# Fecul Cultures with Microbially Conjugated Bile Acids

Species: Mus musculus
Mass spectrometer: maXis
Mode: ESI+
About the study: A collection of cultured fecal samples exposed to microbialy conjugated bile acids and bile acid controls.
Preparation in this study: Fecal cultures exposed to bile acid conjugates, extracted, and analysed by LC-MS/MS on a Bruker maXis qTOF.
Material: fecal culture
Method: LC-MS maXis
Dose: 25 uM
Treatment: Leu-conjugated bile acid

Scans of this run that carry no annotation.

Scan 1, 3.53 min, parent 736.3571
87.0422	6
116.0746	6
155.1270	6
192.0298	6
200.1374	7
201.1234	10
203.1020	21
229.1539	10
230.1174	5
231.0946	11
243.1380	9
244.1272	8
247.1102	8
263.1378	100
264.1437	17
358.1628	9
400.1945	11
440.2471	9
475.1720	9
492.2199	8
588.2570	7
605.2866	8
613.2690	6
654.3578	5
655.8931	6
674.8336	7
716.3016	10
736.3559	65

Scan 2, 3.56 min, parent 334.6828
86.0949	14
96.0794	4
98.0209	5
125.0672	8
138.0893	5
141.0998	11
149.0578	5
156.0994	31
166.0829	5
167.0789	36
183.1111	8
183.1469	23
184.1027	34
193.1326	6
195.0720	18
196.0736	5
201.1200	100
202.1246	11
203.1209	5
212.0994	62
229.1522	59
239.1388	16
263.1431	4
264.1286	9
267.1314	5
309.1430	12
325.1881	4
326.1746	4

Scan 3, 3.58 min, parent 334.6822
86.0954	6
113.1050	4
120.0789	7
125.0681	4
139.0852	4
141.0999	11
150.0546	4
156.1005	25
166.0865	4
167.0817	17
183.1473	8
184.1058	34
185.0941	7
185.1100	6
195.0734	20
201.1214	100
202.1202	6
212.1012	51
213.0844	5
213.1132	6
229.1523	50
230.1593	5
239.1394	10
263.1392	4
264.1339	13
267.1357	6
293.0744	4
309.1396	10

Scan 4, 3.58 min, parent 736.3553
130.0449	7
189.0769	6
203.0969	15
204.1392	6
217.1139	6
231.0971	7
244.1260	10
245.0761	6
262.0920	9
263.1377	100
264.1406	28
344.1758	6
363.1909	7
413.2361	6
440.2468	12
472.2476	7
475.1672	13
513.2747	19
549.1992	6
588.2514	10
597.2521	6
605.8021	7
621.8049	7
629.2465	6
690.4685	7
727.8826	7
734.3851	7
736.3602	58

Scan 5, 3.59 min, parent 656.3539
132.1014	7
136.0750	30
147.0770	8
173.0878	8
181.0940	24
183.1464	10
185.1663	10
203.1032	7
212.1047	6
217.1139	7
226.1189	6
228.1320	11
231.0909	6
243.1431	15
243.1683	56
244.1267	23
245.1140	12
251.1238	7
292.1263	63
293.1283	10
308.1548	7
421.1697	31
422.1622	7
427.2602	100
428.2641	9
582.3412	25
583.3351	21
654.3182	9

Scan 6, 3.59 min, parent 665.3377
86.0922	3
201.1236	4
203.1017	3
203.1414	3
212.1012	62
214.1224	4
229.1530	57
230.1558	7
240.1245	2
258.1404	8
263.1378	3
326.1671	4
343.1985	3
344.1912	2
409.2865	2
423.2255	9
427.2552	2
428.2555	2
440.2473	100
441.2509	11
538.2561	3
651.3353	5
652.3481	2

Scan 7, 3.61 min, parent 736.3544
88.0339	3
102.0519	4
130.0454	3
185.0903	4
185.1251	3
199.1058	3
203.0959	7
205.1150	3
213.1237	3
229.1124	3
231.0970	9
244.1238	5
245.0713	3
263.1367	100
264.1378	16
323.1654	3
346.1255	8
356.2148	4
382.1863	4
400.1946	9
475.1650	4
560.2487	3
588.2444	3
605.3153	3
621.3000	4
641.3784	5
734.3392	3
736.3537	61

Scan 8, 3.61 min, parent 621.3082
120.0807	4
133.0590	4
186.1216	5
201.1185	4
215.1341	4
216.0956	6
217.0754	11
231.0941	4
235.1215	4
243.1651	5
244.1240	3
244.1647	3
245.0750	37
245.1113	4
263.1357	100
264.1398	6
310.1509	4
339.1642	3
357.1804	4
358.1524	6
382.1901	5
400.1986	6
401.2002	4
442.2708	3
468.2381	3
486.2329	4
494.2718	4
621.3071	23

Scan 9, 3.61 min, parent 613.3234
129.1032	6
130.0532	5
167.0860	5
183.1429	12
185.1579	13
187.1007	5
189.0784	6
199.1030	7
201.1216	5
213.1556	24
217.1160	100
218.1158	7
219.1273	8
229.1515	7
243.1348	10
248.1150	7
256.1343	6
318.1597	11
343.1905	5
357.1532	5
371.1441	5
371.1807	5
398.1758	8
411.1798	7
429.2196	5
490.2592	5
501.2354	6
608.3262	6

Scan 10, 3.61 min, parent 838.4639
169.1335	12
215.1402	22
241.0829	11
252.1384	9
258.1082	27
272.1534	32
310.2085	21
311.2111	11
385.2434	31
409.1938	19
436.2119	15
437.2036	41
438.1895	15
454.2263	43
455.2274	10
549.2952	14
550.2823	16
567.3149	50
568.3062	18
581.3607	88
582.3727	19
607.2952	17
624.3331	32
625.3320	22
736.3582	13
820.4571	18
821.4456	11
838.4717	100

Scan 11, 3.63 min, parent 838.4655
169.1307	19
197.1239	13
213.1583	9
215.1374	46
216.1403	11
258.1084	24
272.1584	17
310.2094	11
338.1264	15
355.1590	9
367.2307	21
385.2360	11
393.2439	8
409.2018	21
436.2188	23
437.2016	44
454.2260	40
550.2806	15
551.2873	8
567.3113	38
568.3118	25
581.3632	100
582.3740	19
607.3027	18
624.3273	41
625.3201	14
820.4432	21
838.4714	73

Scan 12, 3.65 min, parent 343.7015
106.0396	13
112.0856	38
120.0795	13
124.0859	13
127.0853	17
155.0807	69
169.1047	73
180.0729	13
183.0605	12
186.1318	31
187.1304	16
195.0735	16
197.1004	50
201.1538	15
214.1264	100
224.1146	13
225.1183	13
229.1555	56
230.1511	17
240.2217	13
248.1472	14
271.0951	13
274.1660	12
278.1565	16
295.1778	19
311.1828	19
321.0308	13
342.1811	16

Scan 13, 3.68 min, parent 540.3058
86.0963	9
110.0702	5
115.0862	5
129.1014	8
155.1157	6
169.1316	5
183.1148	8
187.1102	5
189.0822	5
198.0795	5
200.1354	67
201.1394	14
211.1410	4
215.1060	4
215.1378	100
216.1399	13
217.1163	8
228.1337	11
231.1066	6
231.1673	4
243.1314	5
268.1620	5
308.1940	13
312.1611	4
391.2314	5
426.2358	5
427.2514	5
537.3041	4

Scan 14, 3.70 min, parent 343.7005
105.0307	4
112.0846	32
115.0834	8
120.0789	7
121.0670	3
127.0835	4
140.0766	14
152.0845	6
154.0917	8
155.0816	25
157.1056	18
169.1053	40
170.1072	4
186.1334	20
190.1294	3
197.1013	35
198.1093	5
214.1258	100
215.1273	6
217.1294	13
218.1318	4
229.1506	32
230.1544	6
257.1241	4
261.1310	4
295.1553	4
310.1988	5
311.1792	12

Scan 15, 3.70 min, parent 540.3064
88.0410	3
120.0791	7
132.1015	5
143.1169	3
155.1144	6
167.0882	3
183.1113	9
184.1070	3
189.0847	3
190.0985	3
200.1380	71
201.1393	5
211.1459	4
215.1363	100
216.1366	5
228.1312	20
229.1588	3
244.1304	3
263.1389	3
268.1208	5
308.1939	11
313.1486	5
316.1838	7
340.1472	3
391.2379	4
409.2466	8
426.2658	4
537.2999	4

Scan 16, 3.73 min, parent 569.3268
86.0938	25
110.0736	10
120.0779	11
129.0982	7
136.0732	7
169.1247	8
197.1232	9
201.1195	7
203.0991	10
217.0790	7
217.1264	30
226.1134	7
228.1682	7
229.1077	10
229.1504	13
230.1117	35
231.0948	100
232.0981	14
235.1401	13
244.1228	11
244.1585	7
245.1232	12
246.1328	7
256.1664	8
278.1064	6
282.1917	7
356.2174	13
468.2393	7

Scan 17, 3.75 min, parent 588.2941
115.0894	3
129.1015	5
136.0725	3
166.0831	3
169.1328	5
181.0929	4
183.1100	3
197.1291	4
209.0874	6
215.1370	3
227.1012	3
229.1521	3
231.1166	4
233.1272	4
244.1211	4
245.0745	3
263.1374	100
264.1393	9
279.1328	13
283.1506	4
284.1402	5
311.1351	12
326.1708	7
360.1947	5
374.1671	3
378.1978	14
379.2033	5
379.6906	4

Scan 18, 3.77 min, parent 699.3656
102.0528	4
132.0995	2
155.0790	8
243.1347	6
244.1261	4
256.1259	7
261.1445	4
284.1224	28
285.1221	4
318.1638	3
397.2107	3
415.2162	100
416.2205	24
417.2184	7
514.2862	4
528.2698	2
699.3715	2

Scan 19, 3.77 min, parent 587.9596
84.0793	3
86.0977	4
110.0698	6
120.0806	4
129.1006	6
136.0753	4
166.0852	3
169.1287	8
171.1134	4
181.0984	4
197.1283	13
209.0929	11
214.1139	3
215.1359	6
217.1257	3
226.1186	3
246.1399	3
261.1207	4
263.1363	100
264.1400	17
265.1443	5
266.1584	10
279.1292	5
326.1724	9
378.1990	8
392.1722	5
395.1990	3
542.2429	3

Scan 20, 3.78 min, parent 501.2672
120.0792	14
127.0878	20
136.0752	26
155.0801	24
169.1308	16
173.1276	6
175.0822	6
181.0952	27
185.0930	6
187.0688	7
197.1328	11
209.0949	8
214.1169	6
215.1370	100
216.1385	8
231.1092	6
258.1099	7
259.0908	10
272.1591	45
275.1072	7
284.1273	6
292.1288	25
293.1267	9
310.2078	6
354.1719	8
385.2428	8
411.2504	6
421.1673	18

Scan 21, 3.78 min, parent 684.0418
120.0805	5
143.1201	5
173.0911	6
185.1645	19
186.1677	9
199.1102	7
204.0915	7
205.1197	6
209.0854	4
213.1594	12
215.1399	5
217.1158	100
218.1202	11
229.1492	4
230.1091	4
231.0977	5
240.0945	4
244.1197	4
263.1389	11
264.1350	4
266.1227	4
286.1376	7
318.1731	6
327.1947	10
328.2081	4
347.1972	4
369.1387	4
446.2031	6

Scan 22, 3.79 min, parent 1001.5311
197.1267	20
204.0882	10
215.1356	19
245.1275	9
292.1286	27
310.2072	22
326.1660	10
385.2369	15
386.2468	8
415.2094	21
416.2156	15
421.1673	26
422.1763	12
527.2898	8
581.3686	100
582.3834	21
617.2912	52
702.3939	15
710.4034	19
710.4480	11
711.3978	10
730.3745	44
731.3813	24
732.3744	21
787.4102	60
788.3850	9
788.4214	13
1001.5346	90

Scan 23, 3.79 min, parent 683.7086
115.0863	4
120.0595	3
133.0558	4
159.0779	3
185.1600	11
199.1010	4
201.1244	3
213.1568	8
215.1324	4
217.1149	100
218.1243	8
219.1131	4
228.1285	7
244.1341	5
259.0869	5
284.1927	4
318.1608	13
327.1994	12
328.1991	4
341.1753	10
427.2580	3
437.2092	3
450.0214	4
479.0764	3
520.7252	4
527.2859	5
644.2130	3
648.6781	3

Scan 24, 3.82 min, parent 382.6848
86.0958	9
110.0715	5
120.0848	6
130.0618	16
140.0789	6
144.0783	12
146.0574	22
148.0402	7
157.0924	9
159.0897	24
160.0942	7
181.0979	28
183.1492	6
186.0949	5
188.0686	100
189.0794	6
196.1066	6
205.0940	19
209.1237	5
213.1493	6
217.1427	6
237.0334	7
245.1006	7
259.0748	9
268.1351	15
306.1136	6
340.1798	5
356.1322	6

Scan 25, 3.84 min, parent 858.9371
136.0653	5
148.0600	5
201.0847	6
228.1749	3
256.1585	4
259.0893	6
277.1027	10
278.1155	4
288.1164	6
292.1647	13
348.1355	9
349.1459	4
391.2306	10
392.2334	4
435.1695	7
475.2265	8
500.1989	10
550.1899	5
616.3550	4
629.2480	6
647.2509	100
648.2604	29
729.4443	4
730.4299	5
746.3201	10
747.3513	6
856.4222	4
858.9391	48

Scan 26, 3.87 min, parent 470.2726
86.0929	4
115.0813	2
116.0714	2
120.0814	4
127.0854	8
132.0993	6
136.0726	3
155.0808	11
156.0824	2
183.1454	6
226.1561	3
229.1539	100
230.1572	12
244.0913	3
245.1232	2
254.1504	4
257.1281	4
342.2008	5
353.2306	2
359.1273	2
382.2548	2
391.2253	3
393.2097	2
405.2309	3
410.2486	8
411.2505	3
414.2321	3
467.2628	3

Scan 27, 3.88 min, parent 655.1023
145.0612	5
185.1602	5
197.1292	6
199.1082	7
215.1376	13
216.0997	7
217.1133	12
229.1518	100
230.1128	52
230.1584	11
231.1023	32
232.0970	14
244.1364	7
263.1346	16
284.1938	7
299.1349	7
302.1421	20
303.1461	6
326.1697	6
327.1341	10
328.2227	12
329.2236	11
330.1725	10
426.1924	7
427.2029	8
428.2100	6
432.2137	6
439.2061	6

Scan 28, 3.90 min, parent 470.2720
115.0848	5
127.0856	7
132.0999	4
136.0746	3
147.0753	3
155.0775	5
172.1086	3
182.0432	5
183.1128	4
183.1436	5
185.1647	6
201.1261	10
204.0947	3
205.0967	4
228.1336	5
229.1119	5
229.1522	100
230.1521	17
244.0905	6
245.1303	4
269.1890	3
297.1808	4
313.1682	3
342.2012	5
392.1853	4
393.2145	4
409.1740	3
410.2468	6

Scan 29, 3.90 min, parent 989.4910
212.1081	4
213.0924	4
217.1128	4
229.1510	19
231.0916	3
343.1888	4
354.1549	3
423.2225	6
424.2137	4
437.1497	4
438.1442	3
440.2425	100
441.2451	30
442.2533	10
490.1764	4
522.2546	6
532.2306	7
550.2425	9
553.3311	6
744.3120	6
745.3103	3
761.3316	7
762.3343	5
860.4083	3
903.9189	4
972.4717	3
982.4626	3
989.4787	35

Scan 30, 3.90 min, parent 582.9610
110.0693	12
120.0758	13
129.0957	5
136.0728	11
157.1316	6
166.0852	15
169.1303	7
187.1090	8
196.0648	6
197.1266	11
209.0881	6
213.1529	7
229.1403	8
243.1358	6
244.1247	21
245.0706	6
245.1310	9
263.1391	100
264.1428	9
295.1559	5
309.1281	9
321.1642	8
358.1729	6
392.1801	6
394.2127	14
457.7064	6
473.2259	6
527.2509	7

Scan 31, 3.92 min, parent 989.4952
212.1004	6
229.1529	19
230.1527	2
419.1458	2
422.2357	3
423.2243	3
437.1660	4
440.2485	100
441.2532	22
522.2574	3
532.2319	5
550.2479	6
551.2529	5
647.3026	3
761.3455	5
762.3549	2
989.4912	31

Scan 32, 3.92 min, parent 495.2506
86.0926	6
120.0795	10
121.0813	5
132.0993	5
136.0750	5
162.0936	5
183.1419	4
184.1057	11
207.1105	100
208.1103	11
212.1034	28
213.0951	4
215.1377	4
217.0934	3
229.1519	97
230.1561	12
235.1025	25
282.1767	4
292.1594	3
303.1831	3
309.1490	5
325.1862	4
327.1674	5
367.1561	3
419.1539	4
423.2249	4
437.1686	23
440.2405	8

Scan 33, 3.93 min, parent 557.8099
120.0774	11
127.0847	8
136.0738	12
155.0789	28
169.1325	12
175.0883	5
197.1265	10
214.1184	6
215.1393	100
216.1392	20
229.1187	5
229.1529	8
243.1298	10
244.1274	9
249.1641	13
254.1493	5
258.1017	11
272.1615	52
273.1611	14
277.1540	9
284.1253	16
355.1611	7
385.2439	10
405.2111	19
415.2221	18
416.2322	6
424.2983	5
534.2589	8

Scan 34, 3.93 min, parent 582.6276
102.0496	6
110.0710	18
120.0769	7
129.1010	8
133.0840	5
136.0711	11
147.0756	9
156.0708	4
157.1317	5
166.0815	5
169.1351	5
173.0967	6
185.1249	8
185.1653	10
205.0956	5
209.0862	8
216.0942	5
227.1063	5
229.1213	7
229.1551	8
244.1303	13
263.1386	100
264.1391	9
326.1623	13
329.2031	6
393.2443	5
395.1967	5
526.2596	5

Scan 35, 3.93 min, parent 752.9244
133.0582	9
203.0984	8
215.1366	100
217.1184	12
226.1137	11
230.1106	17
245.1405	7
263.1325	16
299.1497	6
310.1318	10
316.1754	8
327.1698	7
328.1815	8
340.1566	16
341.1839	8
407.1977	6
420.1748	7
453.2378	10
489.2306	16
490.2367	6
522.2623	6
546.7859	7
635.3480	17
636.3270	10
638.3293	7
653.3542	22
654.3611	10
751.3780	34

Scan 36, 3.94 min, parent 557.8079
101.0684	11
127.0855	15
136.0753	6
155.0796	34
169.1335	13
197.1278	14
215.1365	100
216.1456	6
226.1517	14
230.1144	8
243.1300	5
249.1611	10
255.1349	9
258.1038	20
272.1581	59
273.1600	6
277.1576	7
278.1519	6
284.1244	9
292.1329	8
367.2321	7
372.1698	6
385.2413	9
387.2086	5
405.2155	10
415.2187	8
534.2536	12
535.2570	7

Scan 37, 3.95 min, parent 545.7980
120.0806	7
129.1003	9
143.1171	30
144.1184	7
159.0892	6
171.1104	13
172.1162	6
203.1026	5
215.1391	9
217.1306	100
218.1326	15
226.1179	5
227.1006	9
229.1530	12
231.1670	8
232.1699	6
243.1315	6
245.1254	32
268.1558	6
326.1695	11
327.1712	7
339.1986	5
351.2019	19
352.1992	6
450.2850	9
461.2705	7
471.2133	6
473.2298	8

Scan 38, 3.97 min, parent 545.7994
118.0881	9
129.0990	8
131.0684	5
136.0715	13
143.1163	56
171.1119	43
197.1308	9
204.1297	23
217.1308	100
218.1309	14
226.1153	12
227.1024	11
229.1517	8
231.1699	33
243.1300	12
245.1237	77
246.1266	12
326.1664	31
351.2011	21
391.2302	6
440.2455	9
445.2415	7
450.2700	11
461.2460	13
461.7477	7
468.2486	6
473.2337	9
502.2603	6

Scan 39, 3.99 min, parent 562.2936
120.0797	15
136.0732	12
166.0809	8
181.0985	12
183.1458	7
187.1131	7
201.1189	7
214.1154	10
229.1116	6
229.1559	9
230.1100	8
233.1607	7
245.1337	7
247.1405	6
260.0995	6
260.1709	7
263.1368	100
264.1413	18
286.1399	6
302.1478	6
326.1725	6
341.1751	7
349.1620	6
355.2113	7
361.1879	6
373.2303	9
508.2931	7
536.2877	11

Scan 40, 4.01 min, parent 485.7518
86.0928	17
101.0684	21
118.0882	28
129.1031	15
130.0615	38
159.0879	32
183.1104	63
184.1076	22
185.1632	100
186.1628	13
195.0803	19
212.1001	29
213.1554	70
227.0622	18
228.1340	15
229.1170	38
244.0869	25
256.1425	38
284.1311	39
322.1211	15
326.2199	15
327.2005	49
353.1725	18
381.1589	13
399.1590	57
400.1667	29
416.1894	18
468.2486	14

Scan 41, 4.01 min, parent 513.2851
120.0828	7
126.0540	3
136.0739	3
171.1487	21
177.1100	2
199.1410	13
209.0920	4
217.0762	2
217.1312	4
227.0976	15
235.0985	2
245.1106	100
246.1133	13
268.1606	2
308.1911	2
314.1689	2
318.1841	2
342.1778	9
343.1772	4
355.1525	3
356.1417	2
358.2083	5
428.2716	3
454.1743	2
455.2652	12
456.2655	3
472.2910	7
473.2950	3

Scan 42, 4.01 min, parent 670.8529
136.0745	10
169.1254	6
173.1261	10
199.1125	5
201.1221	33
227.0988	11
229.1541	8
230.1176	5
233.1252	6
244.1253	8
261.1354	7
263.1406	13
300.1890	44
358.1939	100
359.1976	19
360.2068	8
370.1792	5
387.2331	5
435.2637	11
463.2494	16
502.2726	5
521.2624	6
522.2507	6
634.3284	20
635.3481	9
636.3380	5
668.3232	10
669.3195	7

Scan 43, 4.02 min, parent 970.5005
86.0963	6
256.1394	6
284.1364	12
327.2041	9
399.1627	21
424.2504	9
484.2238	6
513.1979	13
527.2304	8
527.2706	6
528.2368	6
530.2073	6
582.3420	14
610.3266	9
626.2808	9
627.2882	8
644.2983	100
645.3048	50
646.3162	6
661.3590	6
725.3524	8
726.3548	9
758.3350	21
759.3432	15
853.4083	15
952.0711	6
954.4441	6
970.4964	66

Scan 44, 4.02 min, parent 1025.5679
118.0870	6
186.0796	8
244.1306	5
245.1262	8
342.1913	4
366.1578	5
373.1690	14
415.1879	5
457.2967	5
486.2649	7
493.2726	5
511.2961	5
583.3426	12
584.3453	6
653.3986	11
696.0111	5
753.1568	5
769.2974	5
781.4650	47
782.4637	16
783.4707	7
827.4280	54
828.4309	53
829.4331	9
868.8855	6
1015.9703	6
1019.5933	5
1025.5699	100

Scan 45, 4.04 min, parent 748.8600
166.0844	4
185.0925	3
196.0571	13
213.0853	3
213.1197	9
217.1345	4
228.1314	2
245.1296	3
259.0720	8
260.0567	3
263.1376	100
264.1424	11
277.0835	28
278.0843	3
374.1678	7
392.1877	3
503.1942	2
521.2069	6
588.2972	3
748.8520	4

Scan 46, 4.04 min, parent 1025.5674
143.1111	5
166.0747	6
203.0969	5
244.1271	5
273.0429	5
296.1879	9
314.2029	5
342.1820	11
356.1523	8
357.1484	8
365.1642	6
373.1638	9
486.2554	11
527.2709	8
583.3245	20
601.7352	5
641.2971	5
653.4091	19
655.1580	5
781.4526	47
782.4611	26
783.4648	5
827.4305	88
828.4363	37
829.4318	17
874.4067	5
906.6656	5
1025.5697	100

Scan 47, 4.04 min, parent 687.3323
171.0736	3
212.1019	18
213.1231	22
217.0812	16
217.1199	5
218.0818	4
229.1526	100
230.1149	4
230.1569	13
260.1192	3
263.1348	5
264.1403	3
267.1165	3
288.1205	14
309.1419	4
343.2013	9
347.1829	3
371.1364	3
439.2970	4
440.2470	38
441.2581	7
472.2084	5
479.2415	3
516.2031	4
534.2190	4
553.3353	8
601.2650	3
619.2883	8

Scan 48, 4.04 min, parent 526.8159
86.0939	3
116.0717	2
127.0847	4
136.0758	2
142.0794	3
143.1174	4
169.0925	3
171.1435	3
183.1420	3
187.1015	27
188.1098	6
199.1373	3
215.0984	3
217.1328	3
227.1059	3
229.1520	100
230.1559	14
245.1170	4
285.1404	3
376.2175	2
425.2176	6
441.7594	4
476.2199	3
478.2752	4
481.2654	2
494.2249	5
523.3123	3
526.8085	3

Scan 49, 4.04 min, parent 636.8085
159.0750	3
159.0943	4
183.1459	5
184.1090	5
185.1063	3
187.0689	4
201.1261	4
203.1012	4
212.1009	18
229.1529	100
230.1571	25
231.1612	6
266.1128	3
284.1229	4
326.1673	5
388.1888	3
395.2192	3
419.2047	3
423.2156	4
440.2485	22
441.2403	5
442.2448	5
500.2079	5
500.2304	5
534.2181	10
535.2147	3
553.3289	4
629.2924	6

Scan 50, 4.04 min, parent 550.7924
120.0822	5
136.0745	13
183.1476	9
197.1270	6
201.1225	4
209.1173	5
213.0832	11
217.1334	8
218.1303	4
227.1004	4
230.1106	100
231.1096	7
232.1129	5
233.1226	8
235.1424	11
236.1416	10
240.1365	4
244.1351	5
245.1313	8
252.1350	7
263.1285	4
309.1324	6
324.2000	4
337.2174	19
338.2286	5
365.2162	15
366.2192	6
424.2197	4

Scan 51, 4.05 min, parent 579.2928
86.0953	16
110.0739	9
136.0821	10
141.1019	13
147.0803	10
156.0740	7
169.1324	9
184.1495	8
202.1253	9
209.0907	10
212.0976	9
217.0805	9
229.1532	100
230.1606	10
244.0858	9
244.1307	18
245.0759	9
245.1288	8
248.1558	9
263.1392	66
279.1348	51
280.1335	11
309.1507	9
326.1653	8
373.1644	10
440.2494	19
504.2252	8
539.2587	9
